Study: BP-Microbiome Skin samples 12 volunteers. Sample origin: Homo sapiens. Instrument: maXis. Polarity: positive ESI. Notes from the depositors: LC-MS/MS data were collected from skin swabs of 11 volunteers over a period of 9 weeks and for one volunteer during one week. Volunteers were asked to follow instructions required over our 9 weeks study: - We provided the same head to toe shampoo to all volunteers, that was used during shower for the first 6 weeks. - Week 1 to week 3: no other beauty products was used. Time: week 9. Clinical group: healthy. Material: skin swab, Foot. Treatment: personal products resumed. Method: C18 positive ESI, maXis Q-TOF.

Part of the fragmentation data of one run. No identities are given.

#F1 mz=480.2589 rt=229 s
[
- 107.0477 [73]
- 120.0890 [53]
- 133.1003 [46]
- 140.0619 [52]
- 183.1075 [43]
- 205.0892 [50]
- 265.1729 [49]
- 283.1721 [100]
- 284.1786 [64]
- 297.1159 [58]
- 301.1938 [55]
- 351.1069 [46]
- 367.1507 [47]
- 384.1528 [43]
]

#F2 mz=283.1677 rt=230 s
[
- 91.0685 [95]
- 107.0460 [87]
- 128.0597 [100]
- 133.0682 [89]
- 180.1417 [92]
- 183.1048 [92]
- 184.1015 [79]
- 189.1253 [83]
- 208.1725 [81]
- 223.0968 [95]
- 237.1139 [73]
- 265.0814 [98]
- 265.1470 [81]
- 267.1534 [87]
]

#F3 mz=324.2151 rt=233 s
[
- 107.0855 [66]
- 109.0633 [91]
- 133.0637 [79]
- 141.0974 [77]
- 165.0678 [50]
- 181.8535 [11]
- 195.1072 [36]
- 265.0856 [82]
- 294.1185 [20]
- 295.0534 [77]
- 295.1490 [88]
- 300.2115 [96]
- 306.2107 [100]
- 324.2169 [95]
]

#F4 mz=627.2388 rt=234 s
[
- 149.0606 [22]
- 151.0406 [28]
- 165.0497 [22]
- 191.0721 [36]
- 209.0805 [100]
- 209.1258 [22]
- 210.0846 [50]
- 210.1159 [24]
- 248.0208 [29]
- 309.2020 [24]
- 311.0820 [24]
- 325.1066 [23]
- 424.7632 [22]
- 625.3604 [27]
]

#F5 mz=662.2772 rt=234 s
[
- 89.1081 [62]
- 107.0834 [55]
- 118.0391 [54]
- 163.0754 [87]
- 178.0851 [46]
- 191.0713 [71]
- 209.0793 [96]
- 263.0663 [60]
- 269.1206 [50]
- 290.1598 [48]
- 320.1867 [56]
- 386.1346 [50]
- 417.1574 [100]
- 434.1684 [53]
]

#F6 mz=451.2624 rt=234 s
[
- 94.0848 [61]
- 151.0794 [62]
- 151.1087 [56]
- 169.0476 [71]
- 207.1412 [83]
- 227.1196 [70]
- 245.1457 [72]
- 261.1779 [56]
- 309.1391 [62]
- 349.0833 [57]
- 357.2310 [59]
- 386.0447 [60]
- 449.2204 [61]
- 451.2581 [100]
]

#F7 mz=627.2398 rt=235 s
[
- 92.0520 [23]
- 153.0061 [24]
- 160.1398 [22]
- 167.0632 [25]
- 168.0720 [24]
- 171.1191 [23]
- 191.1043 [21]
- 209.0791 [100]
- 225.0691 [24]
- 303.1011 [25]
- 328.1288 [24]
- 357.1559 [26]
- 423.1014 [23]
- 625.2820 [30]
]

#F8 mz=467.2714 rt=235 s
[
- 109.1068 [23]
- 124.1220 [23]
- 134.0699 [23]
- 227.1016 [24]
- 228.1364 [29]
- 249.1177 [29]
- 250.9535 [23]
- 285.0590 [26]
- 315.0779 [23]
- 354.1604 [24]
- 414.2787 [23]
- 449.2740 [33]
- 465.2031 [24]
- 467.2779 [100]
]

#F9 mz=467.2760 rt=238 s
[
- 129.9973 [15]
- 139.0496 [28]
- 142.8978 [16]
- 209.1203 [18]
- 211.1750 [16]
- 230.1558 [16]
- 245.1404 [15]
- 350.1876 [18]
- 378.1027 [16]
- 408.0593 [19]
- 447.1551 [16]
- 451.2251 [15]
- 465.2532 [23]
- 467.2771 [100]
]

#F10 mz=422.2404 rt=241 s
[
- 94.0714 [46]
- 120.0259 [48]
- 135.0893 [52]
- 185.0739 [46]
- 189.0789 [47]
- 209.1174 [53]
- 211.1374 [51]
- 217.1561 [46]
- 231.0886 [52]
- 244.1230 [54]
- 259.2020 [48]
- 293.1714 [48]
- 387.2021 [100]
- 387.2646 [48]
]

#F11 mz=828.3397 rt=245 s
[
- 167.0693 [100]
- 174.0913 [68]
- 181.0821 [64]
- 191.0690 [83]
- 194.1254 [65]
- 233.1146 [58]
- 272.1719 [61]
- 279.0961 [64]
- 427.2670 [98]
- 457.1475 [63]
- 459.2411 [70]
- 613.2249 [61]
- 794.6144 [59]
- 826.3741 [78]
]

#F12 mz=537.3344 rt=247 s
[
- 133.0843 [32]
- 161.0872 [40]
- 173.0176 [31]
- 191.0686 [33]
- 259.0835 [32]
- 281.1877 [34]
- 367.1317 [31]
- 387.1158 [36]
- 441.8822 [40]
- 505.1781 [33]
- 527.3365 [41]
- 535.2039 [33]
- 535.3196 [100]
- 537.3381 [51]
]

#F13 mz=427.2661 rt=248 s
[
- 123.0437 [19]
- 125.0941 [31]
- 131.0693 [20]
- 133.0522 [20]
- 153.0899 [22]
- 166.0116 [26]
- 175.1343 [24]
- 321.2266 [19]
- 330.9005 [34]
- 337.1459 [20]
- 363.1281 [23]
- 395.1402 [30]
- 400.4730 [24]
- 427.2652 [100]
]

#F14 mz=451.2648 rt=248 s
[
- 95.0457 [33]
- 115.0668 [46]
- 125.0941 [29]
- 139.1091 [32]
- 151.0747 [40]
- 167.0788 [30]
- 227.1318 [33]
- 297.0818 [29]
- 335.1821 [100]
- 352.1322 [34]
- 433.2497 [54]
- 449.1906 [29]
- 449.2455 [46]
- 451.2659 [79]
]

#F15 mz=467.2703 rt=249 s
[
- 111.0424 [68]
- 122.0666 [70]
- 135.1171 [67]
- 139.0506 [100]
- 151.0772 [69]
- 170.1274 [78]
- 201.1315 [92]
- 202.0995 [78]
- 211.0682 [74]
- 229.1436 [72]
- 299.6745 [71]
- 357.9457 [66]
- 449.2643 [75]
- 464.2694 [70]
]

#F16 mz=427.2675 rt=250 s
[
- 137.0931 [58]
- 187.1105 [57]
- 207.0642 [50]
- 281.1459 [56]
- 331.2189 [51]
- 345.2427 [55]
- 347.2216 [49]
- 349.1729 [50]
- 392.1467 [48]
- 394.2359 [47]
- 406.8877 [56]
- 411.2501 [50]
- 425.2397 [63]
- 427.2614 [100]
]

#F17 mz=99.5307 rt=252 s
[
- 77.3941 [28]
- 79.0168 [43]
- 81.3989 [4]
- 88.0211 [100]
]

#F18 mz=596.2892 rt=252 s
[
- 133.0866 [57]
- 165.0907 [51]
- 191.0681 [52]
- 209.1719 [56]
- 219.1498 [61]
- 237.1598 [48]
- 252.0665 [54]
- 278.1836 [100]
- 337.1239 [63]
- 345.1467 [52]
- 361.2250 [49]
- 417.1486 [49]
- 483.7532 [55]
- 579.3314 [50]
]

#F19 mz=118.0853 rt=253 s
[
- 110.7137 [27]
- 118.0875 [100]
]

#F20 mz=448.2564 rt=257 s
[
- 99.0484 [43]
- 109.1006 [37]
- 110.0746 [34]
- 114.0986 [34]
- 127.0427 [35]
- 151.0697 [34]
- 158.0937 [34]
- 171.0982 [100]
- 227.1281 [61]
- 233.0722 [34]
- 291.2174 [39]
- 388.2627 [38]
- 401.1414 [45]
- 413.2150 [79]
]

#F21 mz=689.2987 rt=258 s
[
- 151.0819 [20]
- 157.1004 [18]
- 167.0684 [22]
- 199.1093 [20]
- 236.0833 [18]
- 261.1243 [18]
- 323.1103 [18]
- 329.1343 [20]
- 353.1062 [18]
- 379.9678 [22]
- 419.3601 [20]
- 560.1005 [21]
- 653.3519 [18]
- 689.2985 [100]
]

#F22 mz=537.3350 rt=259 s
[
- 121.0385 [35]
- 138.0652 [37]
- 157.1003 [37]
- 171.0801 [36]
- 197.0779 [36]
- 248.0552 [41]
- 289.1547 [37]
- 311.0048 [38]
- 313.1013 [39]
- 313.1822 [35]
- 323.1424 [35]
- 493.1758 [43]
- 517.2866 [62]
- 537.3359 [100]
]

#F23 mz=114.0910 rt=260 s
[
- 96.0912 [15]
- 97.0660 [14]
- 114.0896 [100]
]

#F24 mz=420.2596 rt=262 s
[
- 149.1310 [44]
- 155.1010 [51]
- 185.0602 [49]
- 189.1089 [100]
- 211.0767 [56]
- 217.1415 [42]
- 229.1390 [77]
- 235.1435 [43]
- 245.1368 [61]
- 254.1285 [42]
- 260.1341 [48]
- 385.2576 [59]
- 401.2593 [53]
- 418.2292 [55]
]

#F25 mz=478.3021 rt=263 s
[
- 147.0820 [86]
- 154.0556 [79]
- 159.0802 [68]
- 175.1107 [88]
- 195.0796 [73]
- 236.1447 [100]
- 247.1671 [69]
- 299.1345 [79]
- 313.1229 [86]
- 382.8840 [83]
- 411.2402 [69]
- 458.2453 [77]
- 461.2802 [82]
- 469.1870 [82]
]

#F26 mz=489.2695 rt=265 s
[
- 121.0971 [50]
- 142.0271 [57]
- 225.0187 [53]
- 245.1349 [100]
- 261.0477 [60]
- 262.0489 [67]
- 280.1902 [50]
- 283.1604 [58]
- 290.0891 [48]
- 301.1897 [62]
- 421.2191 [48]
- 441.0974 [53]
- 472.3098 [65]
- 487.2701 [60]
]

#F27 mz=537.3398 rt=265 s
[
- 91.0535 [38]
- 196.0637 [44]
- 209.1204 [46]
- 219.0676 [40]
- 226.0935 [46]
- 285.1333 [48]
- 298.1691 [50]
- 319.1991 [45]
- 323.1858 [49]
- 375.2324 [43]
- 381.1861 [42]
- 470.6910 [50]
- 499.1795 [40]
- 535.3287 [100]
]

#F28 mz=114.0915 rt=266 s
[
- 95.0167 [10]
- 114.0912 [100]
]

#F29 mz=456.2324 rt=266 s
[
- 95.0516 [59]
- 140.0667 [49]
- 165.0935 [60]
- 179.0976 [51]
- 181.1225 [48]
- 211.0903 [58]
- 239.1296 [100]
- 243.1334 [62]
- 261.0908 [51]
- 277.0809 [51]
- 286.8681 [50]
- 311.0160 [53]
- 386.2680 [57]
- 456.2314 [60]
]

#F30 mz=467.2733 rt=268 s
[
- 122.0403 [59]
- 123.0788 [63]
- 135.1195 [64]
- 156.0260 [63]
- 161.0949 [57]
- 161.1277 [66]
- 167.0697 [61]
- 261.1550 [69]
- 273.1801 [57]
- 274.1798 [55]
- 435.2723 [81]
- 449.2513 [57]
- 465.2067 [71]
- 465.2880 [100]
]

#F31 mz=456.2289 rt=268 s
[
- 158.9674 [14]
- 177.0522 [14]
- 211.1000 [16]
- 229.0655 [15]
- 239.1342 [18]
- 252.1583 [14]
- 257.1993 [14]
- 267.1408 [16]
- 284.1606 [16]
- 391.1672 [18]
- 395.7453 [15]
- 399.1298 [13]
- 414.1701 [18]
- 456.2260 [100]
]

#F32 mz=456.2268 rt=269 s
[
- 85.0641 [21]
- 167.0711 [15]
- 211.0912 [19]
- 267.1156 [25]
- 269.1534 [18]
- 285.1179 [19]
- 297.1742 [19]
- 319.1740 [16]
- 369.2565 [16]
- 403.2545 [16]
- 431.2533 [17]
- 440.8758 [16]
- 454.3044 [23]
- 456.2270 [100]
]

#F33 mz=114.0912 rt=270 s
[
- 92.0157 [13]
- 114.0908 [100]
]

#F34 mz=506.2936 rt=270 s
[
- 125.0985 [51]
- 136.0777 [53]
- 179.1080 [50]
- 191.1263 [47]
- 209.1173 [48]
- 227.1255 [100]
- 245.0649 [43]
- 245.1373 [57]
- 303.1600 [42]
- 306.2832 [45]
- 389.2661 [45]
- 450.1276 [43]
- 454.2449 [55]
- 471.2634 [97]
]

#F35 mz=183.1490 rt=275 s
[
- 95.0515 [57]
- 141.9583 [51]
- 143.9978 [42]
- 156.1369 [58]
- 157.1429 [32]
- 159.9700 [97]
- 173.8869 [5]
- 177.9853 [66]
- 183.1484 [100]
]

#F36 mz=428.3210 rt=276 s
[
- 87.0410 [61]
- 121.0430 [59]
- 135.0824 [59]
- 155.1134 [80]
- 161.1150 [54]
- 237.7726 [62]
- 289.1485 [62]
- 389.0703 [54]
- 391.2810 [57]
- 401.1696 [57]
- 412.2924 [69]
- 412.3594 [55]
- 426.2399 [54]
- 428.3205 [100]
]

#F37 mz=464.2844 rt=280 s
[
- 93.0697 [62]
- 99.0783 [60]
- 133.0672 [70]
- 137.0606 [55]
- 153.0925 [64]
- 171.0975 [90]
- 190.1084 [70]
- 227.1244 [100]
- 235.1043 [61]
- 235.1745 [64]
- 336.2344 [61]
- 383.0011 [89]
- 411.3231 [64]
- 419.0924 [73]
]

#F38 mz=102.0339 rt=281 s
[
- 87.9522 [65]
- 88.0231 [85]
- 90.5256 [64]
- 91.5454 [64]
- 97.0297 [100]
- 99.5340 [59]
]

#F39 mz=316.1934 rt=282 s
[
- 90.1282 [56]
- 101.0569 [44]
- 105.0688 [44]
- 133.1028 [47]
- 149.0553 [95]
- 180.1740 [56]
- 199.0788 [56]
- 211.0683 [40]
- 213.0906 [54]
- 234.1602 [44]
- 276.1452 [48]
- 278.1640 [43]
- 279.1164 [40]
- 281.1530 [100]
]

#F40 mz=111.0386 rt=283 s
[
- 81.0406 [72]
- 88.0201 [93]
- 91.0249 [83]
- 96.0074 [75]
- 97.0289 [100]
- 99.0108 [85]
- 108.0214 [75]
- 111.0381 [79]
]

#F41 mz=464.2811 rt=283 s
[
- 93.0733 [87]
- 123.1186 [84]
- 127.0762 [100]
- 227.1047 [86]
- 227.1284 [100]
- 241.1407 [89]
- 269.1793 [90]
- 305.1361 [89]
- 411.2419 [83]
- 429.2497 [84]
- 430.2498 [84]
- 447.3818 [86]
- 449.2575 [99]
- 462.3264 [84]
]

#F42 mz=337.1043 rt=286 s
[
- 85.0274 [36]
- 127.0337 [46]
- 194.0478 [34]
- 243.1237 [37]
- 259.1635 [25]
- 301.2075 [25]
- 302.1398 [23]
- 315.0779 [26]
- 318.2014 [30]
- 319.1348 [28]
- 321.1337 [36]
- 321.1696 [33]
- 321.2620 [32]
- 337.1083 [100]
]

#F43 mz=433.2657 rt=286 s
[
- 135.0453 [46]
- 147.0408 [40]
- 159.1176 [45]
- 166.1626 [49]
- 197.1003 [40]
- 209.0741 [49]
- 261.0840 [40]
- 289.1821 [47]
- 294.1422 [40]
- 331.1932 [43]
- 359.2855 [46]
- 365.2851 [71]
- 390.8758 [57]
- 399.2325 [100]
]

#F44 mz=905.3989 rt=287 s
[
- 217.1033 [24]
- 327.2220 [27]
- 344.2937 [24]
- 365.1953 [25]
- 366.2675 [23]
- 422.3413 [25]
- 423.0729 [23]
- 611.3168 [25]
- 662.6889 [35]
- 730.0695 [45]
- 758.6182 [29]
- 857.3293 [28]
- 889.8082 [23]
- 905.3972 [100]
]

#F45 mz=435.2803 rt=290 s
[
- 96.0872 [32]
- 99.0777 [25]
- 103.0751 [27]
- 125.0984 [29]
- 125.1251 [29]
- 139.0476 [27]
- 149.1261 [24]
- 183.1030 [29]
- 229.1403 [29]
- 245.1456 [28]
- 261.1417 [24]
- 279.1922 [25]
- 345.2384 [28]
- 435.2768 [100]
]

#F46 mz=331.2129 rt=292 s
[
- 85.0696 [21]
- 140.9982 [21]
- 144.1098 [25]
- 149.0590 [100]
- 171.1243 [24]
- 185.1143 [25]
- 264.9236 [19]
- 276.2109 [22]
- 277.2183 [36]
- 279.1992 [22]
- 279.2289 [20]
- 287.1842 [29]
- 295.1947 [24]
- 313.1977 [22]
]

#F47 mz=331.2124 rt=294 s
[
- 85.0640 [56]
- 93.0694 [31]
- 97.1013 [34]
- 97.9868 [34]
- 99.0424 [31]
- 107.0813 [32]
- 149.0585 [100]
- 151.0940 [32]
- 252.1326 [33]
- 271.0939 [34]
- 271.1233 [30]
- 277.2115 [40]
- 303.1356 [30]
- 316.2186 [33]
]

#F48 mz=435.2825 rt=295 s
[
- 125.0718 [33]
- 125.0963 [61]
- 125.1385 [33]
- 139.0536 [36]
- 283.1458 [31]
- 317.2376 [35]
- 342.1245 [36]
- 373.2552 [34]
- 401.2397 [33]
- 411.1812 [32]
- 417.2744 [62]
- 433.2497 [48]
- 433.3405 [31]
- 435.2821 [100]
]

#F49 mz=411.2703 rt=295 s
[
- 128.0732 [35]
- 167.1044 [30]
- 173.1614 [33]
- 185.1170 [28]
- 190.0587 [37]
- 205.1234 [30]
- 243.1113 [32]
- 261.1001 [37]
- 272.9563 [30]
- 284.9886 [41]
- 347.1843 [30]
- 393.2139 [51]
- 395.2427 [61]
- 411.2702 [100]
]

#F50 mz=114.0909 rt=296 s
[
- 94.0443 [21]
- 114.0905 [100]
]

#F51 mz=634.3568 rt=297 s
[
- 122.9289 [53]
- 207.0954 [46]
- 213.1119 [46]
- 290.1260 [54]
- 298.2785 [100]
- 353.0352 [56]
- 355.2049 [46]
- 357.1934 [52]
- 381.2244 [45]
- 415.2013 [48]
- 537.4088 [51]
- 563.2335 [47]
- 590.1180 [52]
- 634.3581 [62]
]

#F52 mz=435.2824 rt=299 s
[
- 91.0078 [17]
- 107.0854 [19]
- 121.0385 [20]
- 139.0487 [58]
- 141.1280 [19]
- 181.1240 [22]
- 186.9880 [17]
- 227.1316 [20]
- 272.8709 [18]
- 357.0920 [20]
- 403.0906 [19]
- 427.7224 [17]
- 433.2411 [20]
- 435.2819 [100]
]

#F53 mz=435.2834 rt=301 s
[
- 112.0860 [35]
- 121.0998 [43]
- 141.1234 [35]
- 163.1145 [37]
- 209.1518 [34]
- 216.0093 [32]
- 220.9369 [34]
- 281.1424 [34]
- 312.3738 [37]
- 313.1438 [34]
- 369.0578 [36]
- 417.2654 [36]
- 433.2248 [33]
- 435.2883 [100]
]

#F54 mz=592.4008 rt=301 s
[
- 125.0985 [22]
- 173.1379 [22]
- 191.1181 [26]
- 227.1250 [100]
- 245.1387 [21]
- 341.0224 [22]
- 353.1250 [22]
- 379.1779 [23]
- 399.2378 [29]
- 401.2240 [33]
- 439.2687 [42]
- 539.2809 [25]
- 557.3136 [28]
- 559.3247 [22]
]

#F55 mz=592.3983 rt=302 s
[
- 141.0927 [42]
- 160.1198 [46]
- 167.1096 [42]
- 171.0998 [90]
- 211.1114 [41]
- 227.1264 [100]
- 275.1086 [42]
- 305.1953 [66]
- 319.1668 [42]
- 351.2560 [42]
- 391.2140 [50]
- 397.2253 [56]
- 399.2352 [42]
- 416.2356 [42]
]

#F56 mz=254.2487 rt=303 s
[
- 94.0732 [57]
- 97.0641 [69]
- 99.0780 [47]
- 105.0340 [43]
- 133.0842 [68]
- 163.0724 [41]
- 181.1596 [61]
- 190.0942 [43]
- 195.1098 [100]
- 224.2317 [50]
- 227.1196 [61]
- 236.2436 [58]
- 239.1537 [67]
- 254.2514 [65]
]

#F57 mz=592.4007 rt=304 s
[
- 195.0765 [59]
- 199.0924 [47]
- 221.1170 [46]
- 245.1387 [49]
- 290.9730 [48]
- 365.1572 [57]
- 369.2561 [49]
- 387.1820 [69]
- 397.8512 [52]
- 399.2303 [100]
- 439.2670 [63]
- 475.2210 [49]
- 479.1597 [58]
- 535.2908 [47]
]

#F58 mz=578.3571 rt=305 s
[
- 100.9948 [55]
- 111.0800 [51]
- 123.1186 [68]
- 217.1472 [50]
- 227.1214 [98]
- 311.2047 [57]
- 327.2363 [50]
- 333.7159 [50]
- 337.1493 [57]
- 387.2420 [93]
- 525.3094 [50]
- 543.3103 [100]
- 575.4522 [70]
- 576.3109 [51]
]

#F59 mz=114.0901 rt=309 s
[
- 96.8135 [17]
- 114.0906 [100]
]

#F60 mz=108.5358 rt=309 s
[
- 89.5026 [34]
- 97.5151 [62]
- 98.5123 [100]
- 100.3186 [26]
]

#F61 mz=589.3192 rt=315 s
[
- 157.1055 [46]
- 171.0985 [50]
- 188.1125 [73]
- 211.1404 [45]
- 215.0930 [46]
- 227.1338 [100]
- 232.1779 [44]
- 311.1805 [52]
- 329.2536 [46]
- 369.2129 [48]
- 385.2565 [45]
- 401.2239 [69]
- 569.3365 [52]
- 571.3086 [82]
]

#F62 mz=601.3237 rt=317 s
[
- 162.0779 [47]
- 177.0839 [47]
- 179.1107 [45]
- 185.1334 [44]
- 304.8378 [45]
- 369.0695 [49]
- 397.2260 [43]
- 410.9236 [46]
- 416.1790 [41]
- 485.3332 [51]
- 489.2915 [44]
- 598.3266 [100]
- 599.3735 [60]
- 599.4416 [42]
]

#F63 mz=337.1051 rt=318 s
[
- 82.9433 [68]
- 124.0845 [78]
- 125.0941 [74]
- 139.0505 [64]
- 141.0596 [61]
- 175.0764 [77]
- 177.0494 [58]
- 213.2252 [75]
- 236.1018 [58]
- 245.2113 [71]
- 250.9379 [100]
- 274.1829 [70]
- 313.0242 [64]
- 319.2841 [82]
]

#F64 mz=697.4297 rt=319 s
[
- 122.0687 [37]
- 164.0604 [36]
- 267.1189 [41]
- 272.1917 [35]
- 293.1782 [39]
- 308.2557 [36]
- 377.0480 [33]
- 409.1764 [43]
- 453.3304 [42]
- 509.3259 [39]
- 527.1677 [41]
- 675.6275 [47]
- 694.4623 [37]
- 697.4244 [100]
]

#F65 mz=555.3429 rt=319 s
[
- 155.1035 [39]
- 165.1035 [37]
- 289.1383 [42]
- 297.1914 [100]
- 323.2249 [38]
- 372.8945 [40]
- 378.2418 [44]
- 428.2450 [43]
- 433.2455 [57]
- 452.2686 [38]
- 528.9951 [41]
- 539.2542 [41]
- 539.3234 [43]
- 553.3254 [67]
]

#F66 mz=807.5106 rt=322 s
[
- 159.0750 [8]
- 335.2650 [8]
- 335.3030 [23]
- 393.3092 [100]
- 394.3140 [31]
- 395.2443 [11]
- 395.3177 [11]
- 437.1970 [25]
- 451.2207 [8]
- 505.3078 [8]
- 547.2886 [8]
- 626.2111 [8]
- 647.3549 [8]
- 754.3101 [8]
]

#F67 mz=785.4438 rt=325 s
[
- 131.9129 [11]
- 211.2041 [11]
- 213.0949 [11]
- 379.1978 [12]
- 382.1689 [9]
- 392.0210 [10]
- 437.1928 [100]
- 438.1916 [35]
- 439.2005 [16]
- 440.1921 [9]
- 491.3389 [9]
- 501.2501 [9]
- 503.2683 [9]
- 736.9246 [9]
]

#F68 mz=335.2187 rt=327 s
[
- 94.0638 [25]
- 127.1213 [32]
- 141.1165 [30]
- 166.1321 [51]
- 179.0417 [27]
- 222.9481 [36]
- 271.2025 [29]
- 280.2302 [34]
- 289.2299 [28]
- 295.0332 [27]
- 295.1937 [4]
- 301.1735 [34]
- 317.1567 [47]
- 335.2234 [100]
]

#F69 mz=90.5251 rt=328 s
[
- 88.0231 [82]
- 88.5218 [80]
- 90.5250 [100]
]

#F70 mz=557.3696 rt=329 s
[
- 143.1056 [57]
- 153.0898 [60]
- 189.0516 [77]
- 215.1337 [69]
- 229.0743 [60]
- 243.0866 [60]
- 262.0293 [65]
- 273.0255 [57]
- 325.1183 [100]
- 378.2881 [60]
- 484.9915 [65]
- 509.1671 [58]
- 512.2355 [60]
- 554.3242 [76]
]

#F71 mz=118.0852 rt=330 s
[
- 90.7690 [17]
- 118.0864 [100]
]

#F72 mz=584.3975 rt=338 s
[
- 149.0970 [25]
- 151.0403 [30]
- 196.0801 [31]
- 219.1392 [28]
- 259.1442 [28]
- 284.1891 [100]
- 285.1925 [41]
- 300.2938 [31]
- 301.2132 [40]
- 322.2657 [27]
- 337.0981 [50]
- 374.3235 [28]
- 409.1519 [28]
- 568.3734 [28]
]

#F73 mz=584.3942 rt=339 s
[
- 164.8405 [42]
- 193.1241 [42]
- 209.1202 [42]
- 223.1527 [42]
- 245.0774 [44]
- 284.1925 [100]
- 285.1964 [71]
- 337.1057 [47]
- 380.2238 [42]
- 386.1856 [50]
- 389.3055 [42]
- 568.3928 [44]
- 569.3221 [42]
- 581.3476 [53]
]

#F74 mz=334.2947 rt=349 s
[
- 123.1186 [47]
- 139.1161 [66]
- 149.0581 [100]
- 188.1697 [81]
- 189.1636 [53]
- 193.1185 [49]
- 202.1194 [86]
- 251.2413 [57]
- 254.1127 [63]
- 273.1010 [54]
- 281.2444 [60]
- 292.9332 [57]
- 299.2649 [54]
- 318.2016 [56]
]

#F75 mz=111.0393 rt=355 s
[
- 88.0220 [100]
- 97.0267 [55]
- 99.0127 [56]
- 99.0919 [18]
- 100.0122 [56]
- 100.0301 [45]
]

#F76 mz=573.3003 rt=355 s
[
- 95.0853 [20]
- 109.0258 [23]
- 109.1037 [22]
- 157.0803 [20]
- 164.1213 [24]
- 193.1736 [21]
- 239.2428 [24]
- 313.2702 [100]
- 314.2710 [30]
- 365.1799 [20]
- 555.2787 [39]
- 555.3093 [20]
- 571.3192 [23]
- 573.2937 [20]
]

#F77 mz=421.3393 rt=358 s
[
- 125.0939 [18]
- 126.0530 [45]
- 222.9680 [27]
- 235.1707 [18]
- 292.0250 [19]
- 295.2305 [22]
- 296.2945 [35]
- 318.2740 [19]
- 351.1302 [29]
- 373.6889 [20]
- 383.1478 [19]
- 385.2792 [20]
- 405.1582 [35]
- 421.3441 [100]
]

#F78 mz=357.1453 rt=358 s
[
- 81.0691 [24]
- 123.1141 [25]
- 154.9325 [28]
- 163.0737 [29]
- 211.1429 [30]
- 228.1572 [28]
- 279.2685 [29]
- 281.2453 [23]
- 299.6739 [23]
- 319.2268 [22]
- 323.3209 [24]
- 337.2833 [31]
- 345.1792 [25]
- 357.1467 [100]
]

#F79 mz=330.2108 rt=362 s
[
- 109.1026 [44]
- 119.0867 [55]
- 123.1097 [64]
- 137.0952 [48]
- 149.0574 [100]
- 171.1086 [48]
- 215.1189 [49]
- 252.1199 [47]
- 253.2354 [67]
- 260.2204 [48]
- 278.2729 [41]
- 311.1835 [69]
- 313.1786 [68]
- 313.2433 [44]
]

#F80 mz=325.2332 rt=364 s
[
- 89.0592 [46]
- 125.0584 [42]
- 131.0850 [50]
- 141.0902 [45]
- 175.1314 [41]
- 263.1952 [68]
- 282.2031 [47]
- 292.1712 [50]
- 296.2927 [67]
- 307.1952 [57]
- 307.2265 [50]
- 307.2892 [50]
- 323.2281 [55]
- 325.2379 [100]
]

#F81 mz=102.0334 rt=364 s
[
- 88.0231 [53]
- 89.0255 [30]
- 95.0165 [34]
- 97.0267 [100]
- 97.0406 [25]
]

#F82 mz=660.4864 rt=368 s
[
- 133.0868 [75]
- 149.1115 [41]
- 155.0761 [40]
- 177.1110 [60]
- 191.1426 [44]
- 193.0548 [44]
- 193.1513 [44]
- 203.1022 [49]
- 321.2582 [44]
- 365.1354 [81]
- 623.4590 [40]
- 643.4618 [46]
- 645.4335 [37]
- 660.4907 [100]
]

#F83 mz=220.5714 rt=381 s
[
- 105.0299 [100]
- 152.1490 [41]
- 155.0316 [35]
- 158.0510 [47]
- 160.2026 [17]
- 160.9912 [33]
- 164.0704 [30]
- 181.0820 [50]
- 197.0042 [27]
- 198.0251 [44]
- 203.0642 [41]
- 215.0218 [87]
- 218.0752 [57]
]

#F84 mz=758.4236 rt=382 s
[
- 163.1221 [19]
- 199.0728 [24]
- 227.1333 [21]
- 274.1860 [18]
- 299.1655 [41]
- 314.1400 [19]
- 399.2477 [100]
- 400.2572 [28]
- 421.2371 [18]
- 573.3607 [20]
- 620.8695 [22]
- 667.5287 [19]
- 741.4308 [20]
- 755.8994 [18]
]

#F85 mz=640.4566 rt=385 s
[
- 105.0687 [39]
- 139.0810 [39]
- 155.0713 [44]
- 191.1456 [34]
- 312.2219 [51]
- 329.2535 [34]
- 335.2322 [42]
- 341.1620 [34]
- 357.2049 [39]
- 365.1310 [46]
- 497.2828 [36]
- 609.4311 [36]
- 619.4293 [36]
- 638.3964 [100]
]

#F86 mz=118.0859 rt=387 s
[
- 81.3254 [3]
- 118.0859 [100]
]

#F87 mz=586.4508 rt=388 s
[
- 118.0975 [35]
- 133.0857 [79]
- 155.1084 [41]
- 177.1162 [36]
- 211.9817 [37]
- 261.1901 [43]
- 277.1766 [36]
- 283.1793 [81]
- 393.3156 [43]
- 428.2038 [47]
- 569.4198 [44]
- 570.4158 [44]
- 570.5132 [39]
- 586.4514 [100]
]

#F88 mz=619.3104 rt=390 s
[
- 109.1046 [20]
- 161.0970 [20]
- 228.2128 [15]
- 293.2219 [16]
- 301.1415 [20]
- 305.1739 [16]
- 337.1087 [14]
- 342.3373 [15]
- 364.2647 [15]
- 402.3162 [17]
- 462.3855 [15]
- 501.2841 [15]
- 602.3397 [16]
- 619.3107 [100]
]

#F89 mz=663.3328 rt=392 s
[
- 97.1031 [19]
- 125.0961 [21]
- 149.0531 [17]
- 221.1167 [18]
- 269.1300 [17]
- 277.1495 [17]
- 313.2715 [27]
- 366.0120 [18]
- 440.3741 [18]
- 543.3874 [32]
- 544.3804 [19]
- 603.7650 [18]
- 661.3478 [21]
- 663.3336 [100]
]

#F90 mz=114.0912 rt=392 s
[
- 114.0898 [100]
]

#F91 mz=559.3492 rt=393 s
[
- 111.1177 [73]
- 140.0672 [75]
- 177.1101 [93]
- 227.1266 [77]
- 228.1272 [80]
- 250.9471 [75]
- 267.1868 [78]
- 301.2867 [76]
- 317.2055 [90]
- 371.2467 [78]
- 487.3359 [82]
- 503.3384 [76]
- 517.0920 [78]
- 541.3390 [100]
]
